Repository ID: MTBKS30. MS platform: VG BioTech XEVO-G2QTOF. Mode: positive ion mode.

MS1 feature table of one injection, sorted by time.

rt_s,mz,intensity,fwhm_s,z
7,158.002,4.7e2,3,-
14,128.948,6.9e2,1,-
15,182.985,5.6e2,2,-
15,186.952,5.1e2,1,-
20,128.951,4.9e2,2,-
20,158.001,4.6e2,1,-
21,158.003,4.3e2,2,-
25,158.002,4.3e2,3,-
25,186.956,7.9e2,28,-
29,186.954,7.4e2,1,-
30,117.937,4.3e2,1,-
32,128.950,8.4e2,18,-
36,182.985,4.4e2,5,-
39,135.945,7.5e2,5,-
40,186.956,7.0e2,2,-
40,163.941,4.2e2,3,-
43,106.004,4.3e2,1,-
44,314.954,7.9e2,2,-
44,451.901,6.6e2,1,-
44,525.903,9.5e2,1,-
44,413.868,6.4e2,2,-
44,452.893,5.8e2,1,-
44,452.910,4.9e2,1,-
44,582.890,8.1e2,1,2
45,610.904,4.8e2,1,-
45,240.958,4.7e2,1,-
45,499.909,5.7e2,2,-
45,755.870,5.3e2,1,-
45,453.906,5.2e2,2,-
45,298.936,4.6e2,1,-
45,271.947,1.1e3,2,-
45,528.890,4.4e2,1,-
45,754.849,6.5e2,1,-
45,811.852,6.2e2,1,1
45,868.832,6.6e2,2,-
45,644.873,6.3e2,1,1
45,726.882,5.1e2,2,-
45,356.933,7.6e2,2,-
45,113.009,7.0e2,3,-
45,470.922,5.4e2,1,-
45,753.877,4.5e2,1,-
45,527.903,9.6e2,3,-
45,243.998,8.8e2,3,-
45,451.908,7.8e2,1,-
45,272.944,7.2e2,4,-
45,158.011,5.7e2,3,-
45,500.907,5.4e2,1,-
45,82.013,1.4e3,4,-
45,497.906,9.0e2,1,-
45,243.996,8.2e2,2,-
45,74.032,4.8e2,1,-
45,336.925,4.5e2,2,-
45,314.951,9.8e2,5,-
45,316.951,6.1e2,2,-
45,756.868,5.0e2,3,-
45,725.866,4.9e2,2,-
46,354.933,1.4e3,4,-
46,133.999,1.3e3,4,-
46,288.956,8.8e2,2,-
46,298.942,7.6e2,3,-
46,840.848,7.2e2,1,-
46,287.958,6.9e2,5,-
46,869.841,6.7e2,3,-
46,498.907,1.2e3,4,-
46,468.912,8.9e2,2,-
46,868.848,8.0e2,2,-
46,926.824,5.0e2,3,-
46,856.338,4.5e2,1,-
46,871.841,4.3e2,2,-
46,243.001,1.2e3,4,-
46,204.969,1.1e3,4,-
46,66.019,1.1e3,3,-
46,157.015,7.5e2,4,-
46,107.000,7.2e2,3,-
46,614.886,7.0e2,2,-
46,841.853,6.3e2,3,1
46,106.004,6.1e2,3,-
46,454.897,5.6e2,2,-
46,127.022,5.5e2,1,-
46,1098.809,5.5e2,1,-
46,451.903,1.3e3,2,-
46,219.984,1.2e3,4,-
46,87.993,1.0e3,4,-
46,314.955,8.3e2,1,-
46,528.904,5.7e2,1,-
46,100.024,5.0e2,3,-
46,94.044,9.7e2,5,-
46,297.942,7.6e2,2,-
46,315.954,5.8e2,1,-
46,186.955,4.7e2,1,-
46,615.891,4.7e2,2,-
46,755.863,8.0e2,2,-
46,356.938,6.3e2,1,-
46,538.889,6.0e2,1,-
46,696.868,5.3e2,1,-
46,811.841,4.9e2,2,-
46,869.343,4.5e2,4,-
46,288.962,4.4e2,0,-
46,1040.822,4.3e2,1,-
46,869.860,4.3e2,1,-
